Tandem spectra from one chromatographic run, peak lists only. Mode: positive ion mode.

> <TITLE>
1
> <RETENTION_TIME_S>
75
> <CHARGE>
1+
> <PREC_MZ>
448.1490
#mass/charge Int.
65.0368 0.045
77.0402 0.064
87.0856 0.066
93.0670 0.043
94.0625 0.081
119.0303 0.031
119.0732 0.125
120.0779 0.239
121.0256 0.038
121.0815 0.048
128.0674 0.054
138.0492 0.154
140.0714 0.043
152.0511 0.083
164.0696 1.000
165.0752 0.097
168.0739 0.051
180.0659 0.053
193.9904 0.067
204.0865 0.047
211.0890 0.037
226.1369 0.046
241.1271 0.031
285.0862 0.214
286.0829 0.094
294.0515 0.048
403.0734 0.049

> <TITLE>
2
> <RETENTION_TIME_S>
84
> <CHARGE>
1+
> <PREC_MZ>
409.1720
#mass/charge Int.
139.0689 0.112
140.0643 0.040
153.0921 0.040
162.0984 0.052
174.0843 0.086
177.1291 0.048
183.1062 0.048
186.1182 0.068
197.0138 0.041
211.1497 0.047
216.0507 0.060
243.0790 0.055
244.1347 0.041
246.0736 0.063
248.0954 0.055
252.1017 0.058
257.0432 0.114
257.0911 0.083
259.1352 0.068
261.0923 0.037
271.1108 0.044
272.1233 0.762
273.1261 0.216
286.1149 0.044
290.0939 0.083
308.0553 0.041
309.1122 0.036
321.1171 0.091
351.1580 0.045
366.1640 0.036
367.0622 0.059
380.1681 0.047
391.1569 0.127
392.1560 0.091
395.0835 0.101
409.1700 1.000

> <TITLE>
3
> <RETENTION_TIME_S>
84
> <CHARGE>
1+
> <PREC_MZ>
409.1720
#mass/charge Int.
91.0494 0.297
105.0639 0.330
107.0787 0.230
108.0364 0.365
140.0650 0.323
141.0638 0.237
148.0345 0.279
148.0694 0.320
149.0647 0.233
150.0392 0.427
153.1287 0.217
155.0606 0.319
187.0869 0.231
196.1008 0.358
201.0963 0.274
205.0905 0.278
211.0580 0.304
212.0996 0.544
216.0553 0.686
216.0947 0.321
223.0797 0.236
226.1143 0.304
230.0803 0.538
230.1007 0.292
232.0824 0.228
242.0737 0.300
243.0798 0.713
248.0912 0.230
254.1011 0.284
272.1217 1.000
274.1393 0.230
290.0938 0.344
301.0935 0.301
306.0554 0.238
333.0911 0.218
334.0829 0.238

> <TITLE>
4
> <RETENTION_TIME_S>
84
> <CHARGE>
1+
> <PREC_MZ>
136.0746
#mass/charge Int.
55.9295 0.208
60.9587 0.251
65.0333 0.633
67.0258 0.588
69.0278 0.077
70.0373 0.401
72.0776 0.484
81.0392 0.276
81.0503 0.307
82.0588 0.417
91.0472 0.257
92.0437 0.366
94.0608 1.000
96.0703 0.177
108.0748 0.118
109.9386 0.059
110.0036 0.073
111.0574 0.250
120.0362 0.195
120.0783 0.588

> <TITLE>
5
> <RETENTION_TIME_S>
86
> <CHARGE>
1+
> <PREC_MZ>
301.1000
#mass/charge Int.
86.0965 0.007
95.0834 0.074
113.0953 0.028
126.0535 0.015
126.0879 0.149
129.1027 0.044
130.0671 0.087
131.0645 0.188
133.0821 0.028
144.0609 0.027
153.0463 0.011
185.0642 0.016
189.1234 0.093
218.0242 0.007
245.0197 0.009
255.0665 0.009
256.0956 0.038
256.1530 0.016
256.1737 0.012
258.0315 0.019
275.0735 0.044
283.1957 0.034
284.0456 0.014
284.0912 0.014
284.1100 0.036
285.1232 0.028
286.0105 0.006
286.0995 0.009
286.1348 0.024
301.1004 1.000

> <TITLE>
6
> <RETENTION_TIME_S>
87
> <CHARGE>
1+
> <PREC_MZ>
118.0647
#mass/charge Int.
58.0618 0.111
59.0694 0.064
77.0355 0.132
77.0646 0.043
79.0512 0.055
80.0466 0.029
91.0510 0.144
92.0469 0.049
93.0330 0.075
93.0525 0.045
93.0653 0.271
103.0517 0.617
104.0552 0.061
105.0677 0.030
118.0630 1.000

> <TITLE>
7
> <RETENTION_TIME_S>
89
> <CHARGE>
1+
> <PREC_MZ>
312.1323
#mass/charge Int.
69.0451 0.500
120.0494 0.306
121.0315 0.313
123.0521 0.213
127.0403 0.538
130.0343 0.283
131.0418 0.274
132.0219 0.648
151.0396 0.324
155.0457 0.505
156.0495 0.634
167.0356 0.373
177.0196 0.775
178.0284 0.299
181.0246 0.244
188.0393 0.398
194.0647 0.269
195.0620 0.515
214.0471 0.448
219.9893 0.224
222.0532 0.279
227.0845 0.394
230.0040 0.273
241.0564 0.408
255.0778 0.582
269.0924 0.260
270.0813 0.332
284.1532 0.212
285.1190 0.400
286.0754 0.324
287.1022 0.507
287.1193 0.423
294.0833 0.261
295.0732 1.000
296.0797 0.875
298.0184 0.305

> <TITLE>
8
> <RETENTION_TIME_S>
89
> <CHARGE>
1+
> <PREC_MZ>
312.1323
#mass/charge Int.
55.9978 0.661
56.0267 0.547
68.0282 0.487
77.0131 0.629
83.0237 0.669
84.0533 0.550
91.0290 0.511
93.0437 0.608
103.0222 0.613
104.0322 0.748
105.0048 1.000
117.0225 0.495
121.0325 0.645
129.0335 0.799
130.0386 0.508
131.0415 0.446
134.0019 0.537
134.0243 0.456
135.0586 0.661
137.0267 0.926
143.0461 0.543
146.0264 0.965
156.0461 0.865
168.0459 0.798
180.0433 0.863
184.0238 0.455
187.0340 0.544
194.0591 0.742
196.0311 0.930
196.0591 0.502
200.0719 0.723
220.0514 0.485
221.0784 0.419
255.0707 0.463
262.0600 0.550
266.0955 0.476

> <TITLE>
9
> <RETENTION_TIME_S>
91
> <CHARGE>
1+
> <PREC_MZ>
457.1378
#mass/charge Int.
128.0146 0.331
140.0445 0.668
173.0695 0.616
188.1291 0.873
207.0586 0.469
215.0456 0.599
228.0607 0.601
305.1612 0.230
311.1521 0.322
319.0341 0.216
327.0587 0.781
344.0325 0.687
351.9894 0.407
395.0415 0.187
399.9326 0.242
401.1160 0.581
413.0642 0.199
415.2151 0.532
416.0587 1.000
432.0611 0.527
439.1032 0.400
441.1659 0.669
441.1912 0.748

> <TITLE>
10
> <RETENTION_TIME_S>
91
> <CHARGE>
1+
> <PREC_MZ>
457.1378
#mass/charge Int.
57.0059 0.351
59.0235 0.709
59.0327 1.000
105.0072 0.470
125.9880 0.377
127.0056 0.910
156.0745 0.932
160.0502 0.341
168.0588 0.406
178.0515 0.333
221.0395 0.607
223.0334 0.431
234.0205 0.472
243.0693 0.695
254.0028 0.424
264.0930 0.487
289.0615 0.897
289.1104 0.545
316.1049 0.450
327.0500 0.326
335.1084 0.454
337.0399 0.430
344.1929 0.507
349.0478 0.374
353.0242 0.384
356.9985 0.646
361.0525 0.497
367.0674 0.387
367.1059 0.527
398.1880 0.406
415.0952 0.982
429.1156 0.336
433.0858 0.414
440.0680 0.675
440.1230 0.423
443.0750 0.589

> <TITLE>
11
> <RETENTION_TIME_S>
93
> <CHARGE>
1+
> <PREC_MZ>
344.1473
#mass/charge Int.
55.0428 0.199
56.0428 0.275
60.9942 0.227
67.0423 0.210
101.0099 0.147
105.0546 0.146
107.0682 0.155
109.0105 0.355
115.0369 0.276
133.0575 0.206
134.0448 0.188
135.0779 1.000
144.0236 0.176
151.0614 0.154
153.0494 0.207
155.0618 0.202
159.0327 0.149
167.0458 0.293
167.0976 0.255
173.0911 0.170
185.0552 0.161
189.0183 0.221
195.0746 0.173
201.0552 0.183
211.0795 0.321
214.0512 0.200
215.0587 0.140
227.0699 0.272
266.0778 0.174
274.0616 0.186
275.0585 0.153
276.0502 0.149
287.0910 0.175
303.1479 0.273
304.1012 0.220
316.0344 0.233

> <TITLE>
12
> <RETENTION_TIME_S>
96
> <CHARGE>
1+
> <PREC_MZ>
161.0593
#mass/charge Int.
57.0659 0.105
60.0773 0.022
96.0759 0.006
108.0823 0.036
118.0616 0.025
120.0764 0.034
122.0557 0.056
132.0420 0.023
132.9701 0.044
135.0981 0.043
143.0458 0.105
146.0315 0.063
161.0563 1.000

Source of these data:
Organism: Antarctic bacteria
MS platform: Agilent QTOF
This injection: medium: YES; treatment: untreated control
Data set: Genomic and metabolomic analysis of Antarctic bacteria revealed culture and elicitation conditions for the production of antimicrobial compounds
